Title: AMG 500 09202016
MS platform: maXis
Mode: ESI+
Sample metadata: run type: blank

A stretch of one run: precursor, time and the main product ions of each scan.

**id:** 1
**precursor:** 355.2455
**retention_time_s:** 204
mz	Intensity
355.2440	100
353.2904	7
179.0998	7
133.9848	5
353.1817	5
297.1541	4
353.1575	4
225.1455	3
136.8580	2
//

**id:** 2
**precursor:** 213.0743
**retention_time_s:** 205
mz	Intensity
213.0769	100
170.0595	20
177.1216	16
81.0706	14
195.1176	13
163.0288	10
125.9898	10
//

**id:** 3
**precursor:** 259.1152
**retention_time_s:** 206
mz	Intensity
259.1163	100
165.1129	10
96.0888	8
238.9911	7
245.0332	6
80.9462	6
257.2377	5
253.9481	5
83.0850	5
222.9236	5
//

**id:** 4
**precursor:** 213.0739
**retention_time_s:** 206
mz	Intensity
213.0735	100
195.1216	46
89.0603	28
151.0942	17
85.0298	16
209.1757	16
133.0824	16
196.1222	15
143.9952	14
149.9442	13
79.0559	9
//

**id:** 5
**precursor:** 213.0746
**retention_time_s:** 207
mz	Intensity
213.0738	100
89.0591	25
149.9451	21
83.0851	20
161.9984	19
196.0280	18
195.1284	11
//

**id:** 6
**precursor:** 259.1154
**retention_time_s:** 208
mz	Intensity
259.1144	100
257.1118	4
199.0738	3
103.0737	3
142.9481	3
155.1416	2
240.2285	2
257.2477	2
147.1168	2
198.1145	2
183.0337	2
226.8903	2
111.0777	1
//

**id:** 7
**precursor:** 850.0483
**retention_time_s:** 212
mz	Intensity
807.9965	100
809.0024	22
245.9383	11
675.9920	9
299.9323	6
359.9475	5
563.9745	5
243.9348	5
191.1362	5
810.0269	5
234.9679	4
628.0072	4
695.9727	3
807.8784	3
//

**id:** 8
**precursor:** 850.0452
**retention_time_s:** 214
mz	Intensity
807.9984	100
245.9383	22
675.9809	19
850.0417	18
809.0106	9
299.9281	6
264.0439	5
810.0127	5
246.9272	4
304.9298	4
635.9889	4
185.9468	4
543.9478	4
360.9720	3
//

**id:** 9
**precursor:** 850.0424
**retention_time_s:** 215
mz	Intensity
808.0027	100
809.0125	18
850.0493	15
245.9349	11
246.9208	11
431.9414	8
155.9820	7
675.9730	6
299.9264	6
563.9803	5
183.9569	5
243.9442	5
259.9343	5
808.9471	4
//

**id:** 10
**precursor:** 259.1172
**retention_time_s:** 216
mz	Intensity
259.1146	100
240.2674	5
230.8849	4
213.9630	4
242.0806	3
252.9447	1
//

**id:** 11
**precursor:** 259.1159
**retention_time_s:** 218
mz	Intensity
259.1155	100
240.2564	6
257.1042	5
240.2788	5
192.1081	4
142.0957	4
257.1714	4
74.9286	3
226.8950	3
162.9742	3
202.1075	2
240.9040	2
//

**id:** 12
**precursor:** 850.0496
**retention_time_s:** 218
mz	Intensity
807.9976	100
809.0106	21
675.9788	11
245.9382	10
243.9373	8
320.9144	6
212.9159	6
175.9898	6
693.9816	6
185.9504	5
451.9521	5
850.0596	5
391.1335	5
523.9699	5
//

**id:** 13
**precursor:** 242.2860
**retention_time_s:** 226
mz	Intensity
242.2870	100
146.0629	16
129.0555	11
229.1123	11
84.0786	10
//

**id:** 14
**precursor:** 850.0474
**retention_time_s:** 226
mz	Intensity
807.9963	100
808.9968	14
675.9854	13
563.9679	9
850.0494	8
437.2016	7
523.9566	6
696.0112	5
245.9357	5
243.9408	5
119.0901	4
543.9645	4
676.9981	4
228.9068	4
//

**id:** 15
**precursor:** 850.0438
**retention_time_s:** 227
mz	Intensity
808.0019	100
245.9360	13
809.0037	13
850.0418	11
810.0018	10
248.9175	7
469.9652	5
675.9987	5
675.9349	5
246.9209	5
243.9415	4
212.9204	4
225.1823	4
368.9740	4
//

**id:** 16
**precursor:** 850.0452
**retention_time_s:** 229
mz	Intensity
807.9985	100
809.0103	36
850.0500	24
675.9714	16
245.9386	10
563.9615	8
153.9911	8
543.9709	5
182.9682	5
319.9284	5
359.9406	5
431.9463	5
693.9811	4
175.9858	4
//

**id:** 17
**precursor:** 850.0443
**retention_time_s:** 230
mz	Intensity
808.0017	100
245.9361	14
675.9808	13
809.0074	12
850.0431	12
268.9230	6
437.1917	6
695.9804	6
210.9207	6
271.8947	6
247.9300	5
431.9421	5
319.9291	5
166.2046	4
//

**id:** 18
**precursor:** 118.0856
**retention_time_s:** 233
mz	Intensity
118.0856	100
90.9474	11
//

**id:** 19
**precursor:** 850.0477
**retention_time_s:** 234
mz	Intensity
807.9946	100
808.9955	25
850.0562	11
245.9339	9
675.9916	8
359.9516	8
299.9308	7
319.9349	6
185.9457	5
248.9137	5
295.9293	5
431.9528	5
543.9551	5
563.9745	5
//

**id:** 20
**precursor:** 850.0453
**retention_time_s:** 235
mz	Intensity
807.9968	100
809.0126	15
246.9227	13
245.9373	12
185.9493	12
471.9536	8
277.9540	8
675.9893	8
431.9452	7
635.9632	7
850.0573	7
807.9147	7
209.9573	6
212.9297	6
//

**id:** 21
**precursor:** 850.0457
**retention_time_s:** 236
mz	Intensity
808.0018	100
675.9925	11
850.0532	11
808.9930	6
245.9364	6
227.9278	6
319.9250	6
232.9212	5
431.9458	5
500.9990	5
247.9355	4
297.9344	4
404.1285	4
172.0691	4
//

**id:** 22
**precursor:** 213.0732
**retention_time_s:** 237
mz	Intensity
213.0760	100
178.1242	21
197.1551	19
182.9149	17
187.9143	17
147.0959	15
149.9397	14
154.1213	13
89.9043	12
97.0653	12
168.9289	12
//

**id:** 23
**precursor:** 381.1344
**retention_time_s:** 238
mz	Intensity
381.1319	100
239.1546	8
254.8725	8
366.1307	7
295.0560	6
151.0953	6
162.1318	6
268.1475	6
362.7685	5
171.0614	5
379.2603	5
132.9936	4
333.8735	3
378.1025	3
//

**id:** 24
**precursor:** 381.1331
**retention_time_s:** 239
mz	Intensity
381.1343	100
239.1540	13
89.0570	12
209.1896	12
135.1134	12
143.0484	12
313.2024	10
346.8639	9
133.0833	8
//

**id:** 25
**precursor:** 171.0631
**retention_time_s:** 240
mz	Intensity
171.0622	100
125.9624	9
166.0035	6
//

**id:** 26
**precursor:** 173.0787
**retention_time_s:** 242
mz	Intensity
173.0781	100
145.0795	13
87.0477	8
150.0125	4
155.0878	4
156.1102	4
127.9262	4
149.9426	3
//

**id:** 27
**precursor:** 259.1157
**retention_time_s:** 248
mz	Intensity
259.1150	100
240.2317	4
187.0620	4
219.0542	4
240.2662	4
75.0431	4
123.1141	3
249.9111	3
184.9249	2
188.9655	2
199.1350	2
//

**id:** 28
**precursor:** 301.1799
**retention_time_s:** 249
mz	Intensity
301.1788	100
152.0585	13
299.1620	11
216.1222	9
240.2715	9
253.2606	8
169.1085	7
248.1203	7
137.9677	6
279.0856	6
217.0580	6
137.0981	6
//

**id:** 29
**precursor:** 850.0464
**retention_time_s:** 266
mz	Intensity
807.9982	100
850.0469	12
675.9795	11
808.9984	10
232.9228	7
245.9448	6
208.9690	6
247.9348	6
246.9207	6
254.9733	5
810.0250	5
339.9442	5
543.9561	5
266.9296	4
//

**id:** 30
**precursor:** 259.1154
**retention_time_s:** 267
mz	Intensity
259.1153	100
83.0860	11
175.9033	9
221.0745	8
196.9356	7
157.9340	7
128.9617	6
212.8761	6
233.8991	6
241.1541	3
//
